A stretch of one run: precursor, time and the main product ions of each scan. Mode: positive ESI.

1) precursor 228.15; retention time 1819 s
55.0532:63 67.0525:50 77.0371:54 79.0512:41 81.0685:48 91.0523:64 93.0674:57 95.0826:45 105.0678:98 105.0707:69 107.0834:44 109.0976:50 117.0685:51 119.0837:100 121.0991:44 128.0589:46 129.0665:51 131.0839:53 133.0992:59 142.0727:41 143.0835:64 145.0990:68 155.0819:62 157.0972:61 157.1007:49 159.1149:44 171.1092:40 217.1559:67

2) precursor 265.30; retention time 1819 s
55.0532:64 57.0682:85 69.0677:65 71.0844:53 81.0685:74 93.0687:53 95.0854:56 105.0678:74 107.0819:82 107.0863:54 109.0991:56 115.9608:56 119.0822:91 121.0991:75 129.0681:57 133.0959:54 133.0992:85 143.0818:77 145.0990:100 157.0972:85 157.1007:81 159.1131:54 159.1184:59 169.0969:53 185.1309:52 255.0978:94 255.1023:79 256.2966:95

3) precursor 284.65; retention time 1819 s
55.0532:62 57.0682:62 69.0666:71 69.0701:58 81.0685:62 83.0844:68 93.0687:59 95.0813:69 95.0854:55 105.0649:59 105.0692:100 107.0848:69 109.0976:62 119.0822:55 119.0852:56 119.0883:55 121.0991:54 121.1022:55 133.0976:66 133.1024:64 135.1151:61 143.0835:60 147.1167:60 157.0972:55 171.1147:53 193.0962:59 235.1485:62 282.2168:55

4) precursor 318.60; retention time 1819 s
57.0671:2 57.0693:4 60.0797:11 105.0678:2 105.0721:2 107.0834:2 117.0731:2 119.0837:2 121.0960:2 121.0991:2 131.0887:2 133.0976:2 145.1007:2 157.0989:2 161.1330:2 173.1297:2 181.0977:2 185.1290:2 199.1436:2 311.1956:2 312.3607:100 313.1974:2 313.2247:2 313.3639:23 314.3637:3 314.3687:3 315.2007:2 315.2306:2

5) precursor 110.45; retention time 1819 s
51.0216:2 53.0377:2 55.0522:2 55.0543:2 55.9338:5 57.9337:100 58.0631:10 59.0719:6 59.9285:31 61.9261:4 62.9277:20 64.9268:4 65.0366:2 67.0514:2 67.9337:3 71.9273:9 72.9357:10 77.0371:4 79.0512:2 79.0537:3 80.0466:2 81.9354:3 83.9350:4 83.9376:4 91.0523:4 98.9599:8 100.9558:3 103.9526:2

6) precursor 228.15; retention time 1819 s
55.0532:59 77.0383:42 79.0524:50 81.0673:49 91.0536:63 93.0660:51 93.0687:51 95.0840:51 105.0678:100 117.0670:46 119.0837:98 121.0975:47 128.0573:39 129.0665:51 131.0823:61 133.0992:51 143.0818:74 145.0990:73 147.1150:43 155.0836:63 157.0989:67 159.1096:42 159.1149:56 169.0951:38 169.0987:49 171.1147:51 217.1517:59 217.1579:59

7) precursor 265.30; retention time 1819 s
57.0693:92 81.0698:61 95.0840:71 105.0649:63 105.0678:71 107.0834:80 119.0806:75 119.0852:90 121.0991:74 131.0807:67 131.0839:71 133.0959:72 133.0992:97 143.0818:62 143.0852:56 145.0956:55 145.0990:84 147.1167:62 157.0954:63 157.0989:69 159.1131:95 169.0951:63 171.1129:64 185.1270:58 197.1279:60 255.0933:100 255.0978:69 256.2966:87

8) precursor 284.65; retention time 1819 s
55.0522:68 57.0693:64 69.0677:72 79.0524:49 81.0673:59 89.0579:50 93.0660:63 93.0687:90 95.0826:59 105.0649:60 105.0692:58 107.0834:73 109.0976:90 119.0837:80 121.0991:76 123.1143:100 131.0839:59 133.0976:89 135.1135:69 143.0818:50 145.0990:83 145.1024:51 147.0792:49 147.1133:53 157.1007:68 159.1149:57 171.1147:55 197.1299:50

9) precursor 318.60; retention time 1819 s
57.0682:3 57.0714:2 60.0786:7 81.0673:3 93.0660:2 105.0664:1 109.0991:2 119.0822:2 131.0807:2 133.0992:2 145.0973:2 147.1167:2 159.1113:2 169.0951:2 169.1006:2 195.1127:1 311.1981:2 311.2055:2 312.3607:100 313.1775:2 313.2173:2 313.3589:15 313.3639:18 313.3788:4 314.3637:4 314.3687:2 315.1882:2 315.2231:2

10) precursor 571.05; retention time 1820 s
149.0215:100 149.0249:72 193.0474:88 193.0552:47 513.2479:38 513.2638:41 513.3083:37 513.3306:40 513.3465:37 513.3528:50 515.2631:60 515.2918:78 515.3109:36 519.3055:40 523.2480:41 523.2640:36 523.3026:60 525.3117:58 525.3246:43 527.2505:39 527.3086:41 527.3312:59 529.2834:40 535.2235:36 539.2487:50 539.3367:47 543.3675:45 544.3071:36

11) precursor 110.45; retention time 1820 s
51.0216:2 53.0387:2 55.0522:3 55.9328:4 55.9370:2 57.9337:100 58.0642:11 59.0709:5 59.9296:34 61.9261:4 62.9278:18 64.9257:4 65.0366:2 67.9337:3 71.9273:7 72.9357:7 74.9347:1 77.0359:4 79.0525:4 80.0479:3 80.9409:2 81.9355:3 83.9363:3 89.9372:2 91.0523:4 98.9599:7 100.9544:2 103.9527:2

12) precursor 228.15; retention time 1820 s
55.0532:54 57.0682:49 67.0537:51 77.0371:49 79.0525:44 91.0510:51 91.0536:62 93.0688:58 105.0678:93 107.0834:48 109.0991:46 117.0670:51 119.0822:100 129.0681:53 131.0824:63 133.0992:60 141.0672:46 142.0761:49 143.0836:60 145.0957:53 145.0991:76 155.0802:52 155.0854:55 157.0990:66 159.1131:52 159.1167:54 171.1147:48 217.1559:67

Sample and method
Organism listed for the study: Water
Material: river water passive sampler extract
Method: in-house method, reversed-phase LC-HRMS
Accession: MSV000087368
